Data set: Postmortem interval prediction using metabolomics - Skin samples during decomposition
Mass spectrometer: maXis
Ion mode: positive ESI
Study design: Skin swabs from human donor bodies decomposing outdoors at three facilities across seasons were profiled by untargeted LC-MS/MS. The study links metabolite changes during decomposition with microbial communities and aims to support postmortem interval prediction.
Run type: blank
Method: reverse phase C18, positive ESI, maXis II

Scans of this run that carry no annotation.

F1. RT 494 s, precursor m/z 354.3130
strong (>30%): 354.315 332.307 331.302 313.294
medium (5-30%): 333.323 331.263 318.745 308.276 205.168 177.131

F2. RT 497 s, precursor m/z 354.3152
strong (>30%): 354.313 332.305 331.301
medium (5-30%): 350.311 345.316 324.210 314.294 221.214 185.046 100.072

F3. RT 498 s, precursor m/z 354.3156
strong (>30%): 354.318 331.305 331.246 149.098 147.083
medium (5-30%): 332.294 315.298 233.085 222.037 201.094

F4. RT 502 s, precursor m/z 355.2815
strong (>30%): 353.236 336.053 313.340 299.109 288.152 239.169 221.995 139.070
medium (5-30%): 331.995

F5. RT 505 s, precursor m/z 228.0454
strong (>30%): 228.042
medium (5-30%): 155.968 150.062 149.062

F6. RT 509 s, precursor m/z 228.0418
strong (>30%): 228.044
medium (5-30%): 211.128 179.808 149.049 90.979

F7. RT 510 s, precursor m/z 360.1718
strong (>30%): 163.076
medium (5-30%): 177.056 165.085 164.079 164.050 163.036 123.043 105.038
weak (<5%): 299.206

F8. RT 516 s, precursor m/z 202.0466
strong (>30%): 177.956 162.906 84.950

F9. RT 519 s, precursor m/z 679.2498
strong (>30%): 365.134 337.103
medium (5-30%): 367.130 366.133 338.111
weak (<5%): 505.302 389.254 339.114 338.062

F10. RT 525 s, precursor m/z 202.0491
strong (>30%): 202.050
medium (5-30%): 177.980 177.949 162.950 146.993
weak (<5%): 104.989

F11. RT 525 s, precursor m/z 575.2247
strong (>30%): 366.134 365.130 338.113 337.098 261.116
medium (5-30%): 573.501 366.095 336.184 262.111 254.938

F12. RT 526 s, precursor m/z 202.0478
strong (>30%): 202.050
medium (5-30%): 200.968

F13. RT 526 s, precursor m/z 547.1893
strong (>30%): 337.111 233.074
medium (5-30%): 510.436 419.222 377.163 338.099 337.060 337.013 277.907 208.882

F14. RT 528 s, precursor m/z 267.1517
strong (>30%): 267.155
medium (5-30%): 252.023 249.077 165.090 156.079 106.069
weak (<5%): 209.079

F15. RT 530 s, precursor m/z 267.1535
strong (>30%): 267.153
medium (5-30%): 167.149

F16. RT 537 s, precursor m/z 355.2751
strong (>30%): 283.184 222.045

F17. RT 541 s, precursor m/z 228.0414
strong (>30%): 228.038
medium (5-30%): 211.131 113.030

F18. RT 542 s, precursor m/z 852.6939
strong (>30%): 283.262
medium (5-30%): 808.000 284.263 283.208
weak (<5%): 850.059 409.236 338.093 218.163 183.209 177.105

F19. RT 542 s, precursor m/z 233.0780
strong (>30%): 233.081
medium (5-30%): 233.141 233.037 232.988
weak (<5%): 232.967

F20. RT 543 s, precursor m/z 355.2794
strong (>30%): 353.075 331.189 307.147 213.077 183.840
medium (5-30%): 221.987

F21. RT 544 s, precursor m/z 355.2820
strong (>30%): 355.278
medium (5-30%): 299.246 285.974 222.062 183.933 173.059

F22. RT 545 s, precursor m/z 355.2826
strong (>30%): 222.049 205.006 109.099
medium (5-30%): 215.176

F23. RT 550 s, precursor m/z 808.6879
strong (>30%): 808.685 283.261
medium (5-30%): 284.263 233.181
weak (<5%): 337.097 283.185 283.141 281.252 239.141 97.109

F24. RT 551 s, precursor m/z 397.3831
strong (>30%): 397.380 395.379 395.319 378.308 338.111 337.104 287.277 148.111
medium (5-30%): 93.065 92.060

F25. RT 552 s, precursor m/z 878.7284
strong (>30%): 878.735 309.276
medium (5-30%): 310.275 309.199 175.139 133.088 127.142 117.089
weak (<5%): 390.258 341.304

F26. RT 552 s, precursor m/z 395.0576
strong (>30%): 393.263 337.091 287.258 273.249 243.210 177.112 175.118 161.133 161.118 135.120

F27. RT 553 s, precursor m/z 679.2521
strong (>30%): 365.133 337.102
medium (5-30%): 366.136 338.105
weak (<5%): 367.143 339.117 337.044 327.069

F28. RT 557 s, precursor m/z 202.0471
strong (>30%): 202.045
medium (5-30%): 199.894 156.976 132.089

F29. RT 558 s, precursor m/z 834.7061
strong (>30%): 310.280 309.276
medium (5-30%): 387.233 299.055 291.225 233.169 227.242 184.209 175.134 117.084

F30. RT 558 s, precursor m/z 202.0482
strong (>30%): 202.049
medium (5-30%): 179.975 178.965 158.102 156.176 114.960

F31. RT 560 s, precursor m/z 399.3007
strong (>30%): 397.328 397.296 381.217 355.107 337.097 337.006 331.100 233.077 233.006 199.072

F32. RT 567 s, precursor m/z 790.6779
strong (>30%): 790.667 309.274
medium (5-30%): 310.278
weak (<5%): 446.243 445.226 353.299 315.282 248.243 177.125 127.150

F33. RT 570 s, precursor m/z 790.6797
strong (>30%): 790.672 310.282 309.275
medium (5-30%): 337.104
weak (<5%): 365.136 353.312 309.199 291.268 179.062 140.076

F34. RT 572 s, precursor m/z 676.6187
strong (>30%): 365.133 337.101 283.260
medium (5-30%): 676.613 366.134 338.111 284.272 284.241 255.224 163.084

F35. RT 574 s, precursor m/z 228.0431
strong (>30%): 228.045
medium (5-30%): 211.088 129.093 90.969
weak (<5%): 211.113

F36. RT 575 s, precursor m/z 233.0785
strong (>30%): 233.074
medium (5-30%): 233.120

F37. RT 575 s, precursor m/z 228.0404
strong (>30%): 228.044
medium (5-30%): 95.081 90.979
weak (<5%): 149.061

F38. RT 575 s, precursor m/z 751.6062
strong (>30%): 751.601
medium (5-30%): 749.636 748.652 747.663 337.091 310.279 309.274 283.267
weak (<5%): 748.612 729.637

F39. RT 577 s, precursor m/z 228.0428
strong (>30%): 228.045
medium (5-30%): 226.184 212.194 211.074 161.005 127.116 123.080
weak (<5%): 161.952

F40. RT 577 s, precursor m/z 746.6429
strong (>30%): 746.650 309.276
medium (5-30%): 310.283
weak (<5%): 395.272 346.230 336.296 310.233 309.195 283.265 117.092

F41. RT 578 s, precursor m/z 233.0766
strong (>30%): 233.074
medium (5-30%): 229.734 190.877 179.912

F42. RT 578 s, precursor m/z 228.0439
strong (>30%): 228.044
medium (5-30%): 149.050

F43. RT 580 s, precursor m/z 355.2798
strong (>30%): 355.277
medium (5-30%): 283.159

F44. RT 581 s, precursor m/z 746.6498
strong (>30%): 746.643 309.281
medium (5-30%): 337.102 311.280 310.270
weak (<5%): 705.502 686.600 478.470 467.330 281.124

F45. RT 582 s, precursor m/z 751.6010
strong (>30%): 751.600
medium (5-30%): 749.677 748.635 748.590 310.286 309.287 309.244 235.168
weak (<5%): 749.614 747.604

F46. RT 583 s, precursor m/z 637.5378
strong (>30%): 637.538
medium (5-30%): 635.583 337.089 295.151 250.248 209.127
weak (<5%): 619.592 313.035 311.224 99.081

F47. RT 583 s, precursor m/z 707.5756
strong (>30%): 707.576 366.136 365.131
medium (5-30%): 395.040 367.141 339.132 337.083 309.283 175.134 115.072

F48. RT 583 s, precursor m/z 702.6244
strong (>30%): 702.620 309.276
medium (5-30%): 503.371 310.288 283.258 268.275 254.981 163.068
weak (<5%): 395.380 263.249

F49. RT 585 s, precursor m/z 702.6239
strong (>30%): 702.621 309.277
medium (5-30%): 311.280 310.267
weak (<5%): 682.634 402.284 337.100 312.312 177.111 133.089

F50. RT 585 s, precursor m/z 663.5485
strong (>30%): 663.543
medium (5-30%): 661.543 521.037 495.266 439.134 381.275 351.110 338.118 239.146 135.119

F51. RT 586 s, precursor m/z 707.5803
strong (>30%): 707.580 365.126
medium (5-30%): 366.130 337.094 310.270
weak (<5%): 554.336 451.334 383.355 309.286 109.106

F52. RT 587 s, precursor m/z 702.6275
strong (>30%): 702.634 309.276
medium (5-30%): 365.137 310.276
weak (<5%): 646.373 361.187 340.298 315.280 309.362 282.274

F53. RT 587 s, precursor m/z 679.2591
strong (>30%): 365.134 337.100 283.258
medium (5-30%): 677.615 676.615 643.474 366.136 338.112 284.259
weak (<5%): 337.030

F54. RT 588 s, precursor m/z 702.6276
strong (>30%): 702.624 309.279
medium (5-30%): 569.374 365.141 338.105 310.283 309.225 309.174 284.998 177.116

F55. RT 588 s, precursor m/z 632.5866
strong (>30%): 632.583 283.262
medium (5-30%): 588.901 584.930 429.220 419.097 374.075 339.117 284.255 184.212

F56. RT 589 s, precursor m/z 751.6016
strong (>30%): 751.601
medium (5-30%): 310.278 309.273
weak (<5%): 749.565 682.540 621.405 504.769 437.184 311.285 189.163

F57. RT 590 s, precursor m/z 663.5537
strong (>30%): 663.553
medium (5-30%): 389.241 365.143 365.120 351.037 336.296 310.280 275.848 252.998 141.122

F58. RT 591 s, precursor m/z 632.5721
strong (>30%): 632.573 284.264 283.252
medium (5-30%): 616.583 615.541 434.360 337.102 285.270 225.016 134.077

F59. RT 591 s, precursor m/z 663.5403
strong (>30%): 661.539 459.350 348.993 337.092 323.171 321.177 311.282 269.118 253.147 158.117

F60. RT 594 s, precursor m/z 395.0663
strong (>30%): 337.102
medium (5-30%): 395.067 377.328 377.304 338.097 329.842 313.069 261.061 227.211
weak (<5%): 338.008
